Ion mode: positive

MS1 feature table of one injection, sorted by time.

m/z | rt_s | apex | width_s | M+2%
112.959 | 640 | 1.2e1 | 3 | -
111.521 | 640 | 3.0e1 | 19 | -
699.376 | 640 | 1.8e1 | 2 | -
100.017 | 640 | 9.1e0 | 3 | -
243.889 | 640 | 9.0e0 | 6 | -
241.891 | 641 | 2.0e1 | 7 | -
477.286 | 641 | 1.8e1 | 6 | -
130.971 | 642 | 3.8e1 | 29 | -
112.519 | 643 | 1.7e1 | 7 | -
144.984 | 643 | 8.1e0 | 3 | -
113.015 | 644 | 1.1e1 | 3 | -
142.991 | 644 | 8.1e0 | 3 | -
154.995 | 645 | 2.2e1 | 5 | -
519.337 | 645 | 5.3e1 | 4 | -
184.983 | 647 | 2.3e1 | 6 | -
169.984 | 647 | 1.1e1 | 5 | -
515.315 | 647 | 8.1e0 | 10 | -
158.006 | 648 | 9.1e0 | 3 | -
165.992 | 649 | 9.1e0 | 8 | -
186.962 | 649 | 4.1e1 | 6 | -
258.897 | 649 | 1.1e1 | 7 | -
354.281 | 650 | 2.0e1 | 5 | -
101.070 | 650 | 9.1e0 | 5 | -
139.991 | 651 | 4.2e1 | 20 | -
143.966 | 651 | 2.8e1 | 11 | -
140.959 | 651 | 1.3e1 | 4 | -
730.294 | 651 | 1.7e1 | 4 | -
243.887 | 652 | 1.4e1 | 2 | -
100.015 | 652 | 1.3e1 | 7 | -
102.028 | 652 | 8.1e0 | 3 | -
101.509 | 652 | 8.1e0 | 10 | -
117.963 | 652 | 1.3e1 | 9 | -
261.229 | 652 | 8.1e0 | 3 | -
184.990 | 653 | 2.7e1 | 7 | -
595.297 | 654 | 1.2e1 | 4 | -
159.974 | 654 | 1.0e1 | 6 | -
278.223 | 655 | 2.1e1 | 6 | -
141.965 | 655 | 6.4e1 | 7 | -
476.284 | 656 | 3.6e1 | 6 | -
130.975 | 656 | 3.2e1 | 3 | -
111.985 | 657 | 1.7e1 | 4 | -
141.000 | 657 | 1.4e1 | 5 | -
153.980 | 657 | 8.5e0 | 3 | -
102.092 | 658 | 1.5e1 | 8 | -
505.273 | 659 | 2.9e1 | 4 | -
115.966 | 659 | 2.4e1 | 10 | -
169.981 | 659 | 1.6e1 | 8 | -
100.011 | 659 | 1.0e1 | 6 | -
113.019 | 659 | 1.3e1 | 3 | -
145.955 | 660 | 1.3e1 | 7 | -
172.002 | 660 | 9.3e0 | 4 | -
128.953 | 660 | 3.1e1 | 5 | -
241.890 | 660 | 2.0e1 | 11 | -
101.014 | 661 | 9.1e0 | 13 | -
184.987 | 662 | 2.6e1 | 5 | -
159.968 | 662 | 1.6e1 | 4 | -
111.523 | 662 | 2.4e1 | 15 | -
505.262 | 663 | 3.9e1 | 5 | -
111.984 | 663 | 2.1e1 | 6 | -
201.017 | 663 | 9.1e0 | 4 | -
559.177 | 663 | 8.9e0 | 10 | -
186.962 | 664 | 3.8e1 | 4 | -
527.248 | 665 | 1.6e1 | 7 | -
506.272 | 665 | 1.0e1 | 6 | -
113.968 | 666 | 6.5e1 | 58 | -
479.299 | 666 | 2.0e1 | 3 | -
130.971 | 666 | 2.8e1 | 13 | -
479.314 | 666 | 2.6e1 | 7 | -
114.969 | 666 | 1.4e1 | 6 | -
110.021 | 667 | 4.1e1 | 39 | -
115.971 | 667 | 2.7e1 | 5 | -
145.962 | 667 | 8.5e0 | 4 | -
141.963 | 668 | 6.1e1 | 6 | -
580.315 | 668 | 1.5e1 | 4 | -
632.216 | 668 | 1.1e1 | 5 | -
114.982 | 668 | 8.8e0 | 6 | -
113.019 | 669 | 1.7e1 | 8 | -
141.001 | 669 | 1.4e1 | 3 | -
452.252 | 669 | 1.0e1 | 7 | -
117.969 | 670 | 9.1e0 | 3 | -
139.995 | 670 | 4.2e1 | 5 | -
184.991 | 671 | 3.1e1 | 8 | -
632.198 | 671 | 1.5e1 | 3 | -
182.985 | 672 | 2.2e1 | 7 | -
635.220 | 672 | 1.8e1 | 8 | -
101.508 | 672 | 1.2e1 | 4 | -
115.967 | 673 | 2.6e1 | 8 | -
111.984 | 673 | 1.7e1 | 7 | -
633.209 | 673 | 1.3e1 | 3 | -
101.068 | 673 | 1.0e1 | 8 | -
354.275 | 673 | 1.2e1 | 4 | -
102.093 | 673 | 1.0e1 | 7 | -
277.226 | 674 | 5.7e1 | 4 | -
128.957 | 674 | 3.5e1 | 13 | -
580.304 | 674 | 2.4e1 | 4 | -
334.253 | 674 | 2.4e1 | 5 | -
101.073 | 674 | 8.1e0 | 6 | -
596.302 | 674 | 8.1e0 | 6 | -
139.992 | 675 | 4.5e1 | 11 | -
579.291 | 676 | 4.8e1 | 21 | -
